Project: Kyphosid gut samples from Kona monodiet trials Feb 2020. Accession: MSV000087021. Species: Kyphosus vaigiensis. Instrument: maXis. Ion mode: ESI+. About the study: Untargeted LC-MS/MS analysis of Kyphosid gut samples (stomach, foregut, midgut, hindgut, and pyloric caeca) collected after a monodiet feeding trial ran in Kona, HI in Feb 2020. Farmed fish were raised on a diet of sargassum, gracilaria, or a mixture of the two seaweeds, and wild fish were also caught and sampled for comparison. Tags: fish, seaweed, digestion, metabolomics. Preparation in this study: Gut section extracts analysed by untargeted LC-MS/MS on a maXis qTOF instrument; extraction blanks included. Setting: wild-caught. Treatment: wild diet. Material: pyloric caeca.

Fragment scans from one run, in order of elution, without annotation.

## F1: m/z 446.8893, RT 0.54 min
#MZ,I(rel)
169.9864,9999
185.9606,5668
221.0191,4799
199.9951,3537
280.0936,2824
180.9000,2700
164.9251,2126
196.8753,1991
201.9346,1843
150.0137,1432
175.1189,1300
219.0823,1295
104.1074,1105
191.0782,1089
316.9850,997
186.9111,931
164.0300,889
187.9599,836
191.0416,823
171.9854,807
178.0125,752
215.9649,720

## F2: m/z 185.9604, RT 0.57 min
#MZ,I(rel)
98.9836,9999
124.9994,9755
86.0952,1554
184.0734,1399
184.0127,1124
80.9730,751
116.9949,642
181.9957,528
166.0620,522

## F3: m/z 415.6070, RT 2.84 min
#MZ,I(rel)
136.0618,9999
112.0504,9189
216.0883,1894
81.0325,1172
137.0637,661
152.0569,654
126.0899,615
113.0498,468
215.1405,464
110.0704,356
401.2171,340
173.0931,336
203.0989,321
228.1341,321
300.1579,317
187.1071,309
119.0369,298
171.1098,294

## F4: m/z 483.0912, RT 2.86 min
#MZ,I(rel)
152.0567,9999
136.0615,6894
216.0885,2700
135.0289,1167
153.0610,1041
137.0645,892
81.0317,873
112.0507,539
161.0600,489
232.0772,443
130.0504,298
201.1239,294
116.0715,291
110.0713,264

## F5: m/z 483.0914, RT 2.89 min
#MZ,I(rel)
152.0569,9999
136.0619,6601
216.0917,1310
137.0635,759
135.0329,622
153.0632,591
81.0327,493
153.0397,358
120.0821,347
217.0902,319
112.0483,294
110.0701,283
136.0307,246
201.1222,241
188.0736,238
146.0606,218

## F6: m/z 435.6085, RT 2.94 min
#MZ,I(rel)
152.0567,9999
136.0617,8700
112.0501,5488
216.0873,1993
135.0294,1097
81.0332,966
153.0605,627
137.0647,617
153.0399,435
332.0774,380
192.0783,334
120.0807,306
119.0369,301
170.0595,279
156.0784,277
159.0909,240
159.1142,232
161.0604,222
147.0766,218
201.0889,218
314.0674,215
95.0230,213

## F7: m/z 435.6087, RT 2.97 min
#MZ,I(rel)
152.0568,9999
136.0615,9027
112.0500,2783
135.0307,1280
216.0881,914
153.0576,832
137.0658,806
81.0326,762
332.0750,615
192.0783,499
188.0720,391
119.0341,368
161.0610,353
156.0765,346
113.0528,342
110.0715,310
126.0667,301
130.0540,262
217.0914,239
147.0766,232
101.0709,222
110.0352,222

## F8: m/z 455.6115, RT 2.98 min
#MZ,I(rel)
152.0568,9999
136.0621,3979
216.0890,1106
135.0295,833
171.1118,670
153.0412,664
81.0330,638
153.0582,633
112.0498,426
201.0876,391
110.0339,355
86.0960,350
110.0717,318
102.0558,293
129.1048,289
155.0814,269
84.0439,244
120.0807,224
173.0915,200

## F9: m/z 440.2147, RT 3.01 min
#MZ,I(rel)
136.0618,9999
110.0711,3359
217.1184,1896
152.0564,1272
199.1091,1272
143.1176,1228
267.1096,1219
227.1033,1128
216.0884,940
81.0326,811
221.1050,810
396.1529,793
137.0637,687
356.1462,683
355.1608,662
378.1407,614
126.0661,609
171.1130,583
235.1189,582
424.1445,575
162.1028,553
156.0764,350

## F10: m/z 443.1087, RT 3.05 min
#MZ,I(rel)
152.0568,9999
136.0618,7499
110.0710,2137
217.1191,1532
216.0879,1248
143.1176,1030
199.1077,868
227.1035,866
81.0326,825
153.0600,799
135.0297,792
356.1462,699
221.1023,632
137.0646,619
267.1125,573
127.0506,518
396.1512,518
235.1197,493
249.0962,393
424.1471,393
156.0766,374
162.1035,331

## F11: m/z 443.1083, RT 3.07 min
#MZ,I(rel)
152.0567,9999
136.0616,5302
135.0299,1139
153.0591,765
81.0329,565
216.0894,467
110.0698,349
161.0598,325
110.0344,315
137.0629,282
217.1180,254
129.1022,237
112.0492,220
199.1090,214

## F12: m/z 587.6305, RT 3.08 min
#MZ,I(rel)
136.0619,9999
152.0569,6469
216.0892,3774
112.0503,3442
161.0610,1211
81.0330,830
153.0588,690
232.0831,658
137.0634,546
217.0907,432
305.0545,341
192.0768,327
492.0673,310
332.0747,284
162.0645,244
113.0536,234
135.0280,234
290.0528,231
